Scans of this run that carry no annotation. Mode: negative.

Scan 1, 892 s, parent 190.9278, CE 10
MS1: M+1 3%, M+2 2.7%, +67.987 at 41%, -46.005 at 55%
'102.9482': 48 | '146.9385': 100

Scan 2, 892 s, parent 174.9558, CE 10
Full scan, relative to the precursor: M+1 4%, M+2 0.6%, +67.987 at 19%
'52.0203': 52 | '62.0510': 56 | '130.9644': 100 | '132.9700': 63

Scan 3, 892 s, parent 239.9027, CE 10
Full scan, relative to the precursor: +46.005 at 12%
'63.9430': 13 | '130.9069': 7 | '130.9659': 33 | '132.9042': 10 | '132.9189': 13 | '150.9145': 100 | '150.9363': 15 | '195.9663': 8 | '197.8934': 9 | '207.8565': 18 | '222.8409': 12 | '225.8665': 11

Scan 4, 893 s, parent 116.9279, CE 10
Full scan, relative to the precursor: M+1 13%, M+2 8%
'116.9278': 100

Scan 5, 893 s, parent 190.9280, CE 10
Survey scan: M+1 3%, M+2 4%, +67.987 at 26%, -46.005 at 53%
'116.9282': 20 | '148.9250': 45 | '161.9059': 100

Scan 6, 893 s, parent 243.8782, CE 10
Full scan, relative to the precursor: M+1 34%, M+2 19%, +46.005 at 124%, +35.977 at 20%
'53.4760': 42 | '174.9559': 100

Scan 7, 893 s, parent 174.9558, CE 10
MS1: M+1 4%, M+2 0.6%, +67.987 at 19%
'86.9747': 75 | '116.0898': 100 | '138.5719': 27

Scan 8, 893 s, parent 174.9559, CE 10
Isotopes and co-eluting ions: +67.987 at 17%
'74.4993': 48 | '109.4717': 56 | '120.6657': 100 | '125.1007': 38 | '130.9671': 68 | '131.6964': 54 | '152.4233': 86 | '164.0850': 48

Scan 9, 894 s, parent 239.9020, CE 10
'132.9052': 18 | '148.8989': 21 | '150.9151': 100 | '150.9310': 24 | '195.9110': 20 | '222.8698': 19 | '223.8260': 13 | '236.8203': 22

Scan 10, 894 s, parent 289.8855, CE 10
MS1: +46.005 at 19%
'104.0557': 46 | '147.9077': 97 | '205.9095': 60 | '207.8621': 80 | '248.8254': 100

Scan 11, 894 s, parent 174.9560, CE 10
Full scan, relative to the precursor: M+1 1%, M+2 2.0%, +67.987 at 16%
'62.9109': 29 | '104.5576': 100 | '154.2024': 78 | '156.7471': 25

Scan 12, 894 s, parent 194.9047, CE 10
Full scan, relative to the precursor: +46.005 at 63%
'96.9399': 79 | '151.9425': 28 | '152.9211': 100

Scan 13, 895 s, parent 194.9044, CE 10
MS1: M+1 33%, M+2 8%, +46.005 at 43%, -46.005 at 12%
'116.9316': 26 | '132.9044': 100 | '149.9207': 18 | '150.9074': 18 | '150.9169': 22

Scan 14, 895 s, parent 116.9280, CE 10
'113.5738': 100 | '116.9242': 62

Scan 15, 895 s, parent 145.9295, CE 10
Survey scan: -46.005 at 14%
'131.8955': 100

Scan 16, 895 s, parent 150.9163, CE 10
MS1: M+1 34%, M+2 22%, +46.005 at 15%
'118.9420': 100

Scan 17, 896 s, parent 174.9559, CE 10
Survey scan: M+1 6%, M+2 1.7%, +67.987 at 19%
'130.9674': 39 | '130.9717': 13 | '174.9521': 100

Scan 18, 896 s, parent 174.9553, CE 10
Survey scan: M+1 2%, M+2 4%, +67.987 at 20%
'55.6813': 48 | '68.4722': 100 | '74.4560': 56 | '78.9579': 48 | '115.9132': 33 | '130.9650': 33

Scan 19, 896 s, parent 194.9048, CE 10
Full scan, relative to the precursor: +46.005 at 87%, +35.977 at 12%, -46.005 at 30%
'78.9585': 57 | '132.9054': 53 | '148.9056': 69 | '150.8989': 43 | '150.9129': 100 | '152.8919': 76 | '176.8965': 90

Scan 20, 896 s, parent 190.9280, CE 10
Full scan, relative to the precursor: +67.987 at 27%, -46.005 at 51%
'104.9513': 100

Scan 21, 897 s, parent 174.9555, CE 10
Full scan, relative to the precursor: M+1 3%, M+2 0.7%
'80.1707': 30 | '87.6303': 37 | '98.5990': 24 | '99.9258': 91 | '140.1549': 28 | '145.3513': 60 | '146.7956': 54 | '151.4143': 100 | '162.8925': 66

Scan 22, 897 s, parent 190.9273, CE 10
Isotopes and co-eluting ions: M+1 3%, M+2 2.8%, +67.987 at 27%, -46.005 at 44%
'148.9176': 100

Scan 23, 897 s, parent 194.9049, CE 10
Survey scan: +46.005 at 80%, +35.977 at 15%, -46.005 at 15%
'152.8947': 100

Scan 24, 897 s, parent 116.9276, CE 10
'116.9320': 100

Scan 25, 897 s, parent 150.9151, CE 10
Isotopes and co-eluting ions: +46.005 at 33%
'96.9609': 100 | '97.1349': 33

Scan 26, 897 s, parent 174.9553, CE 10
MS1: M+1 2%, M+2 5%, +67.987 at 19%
'59.4093': 28 | '70.6147': 44 | '89.6866': 64 | '96.9413': 100 | '100.1156': 27 | '116.2385': 17 | '150.5572': 57 | '155.7689': 51 | '166.0432': 55

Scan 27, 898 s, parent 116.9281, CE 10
'101.9304': 94 | '116.9267': 100

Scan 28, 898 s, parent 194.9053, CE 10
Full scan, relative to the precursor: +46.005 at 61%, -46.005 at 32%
'148.9015': 100

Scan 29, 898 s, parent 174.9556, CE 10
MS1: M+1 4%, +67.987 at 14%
'52.4847': 47 | '84.6225': 88 | '84.6487': 18 | '123.9735': 100 | '130.9643': 47 | '141.5473': 22 | '150.5708': 34

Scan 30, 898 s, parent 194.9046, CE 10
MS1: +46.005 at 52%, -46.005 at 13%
'103.9486': 33 | '149.9197': 65 | '150.9184': 100 | '153.9665': 35

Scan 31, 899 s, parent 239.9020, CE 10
'132.9040': 100 | '149.9048': 65 | '150.9168': 24 | '172.9497': 50 | '192.9849': 27 | '194.9059': 38 | '199.0385': 77 | '225.8666': 31

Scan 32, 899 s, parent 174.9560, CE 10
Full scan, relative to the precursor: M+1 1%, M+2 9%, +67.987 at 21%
'50.9481': 79 | '84.9144': 62 | '128.9360': 93 | '130.9654': 52 | '146.9601': 100

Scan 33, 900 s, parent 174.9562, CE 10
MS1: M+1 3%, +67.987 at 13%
'59.9533': 84 | '86.9747': 57 | '87.9803': 86 | '108.9702': 51 | '129.9157': 71 | '130.9695': 55 | '145.8300': 100

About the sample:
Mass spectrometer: Waters SYNAPT G2-S
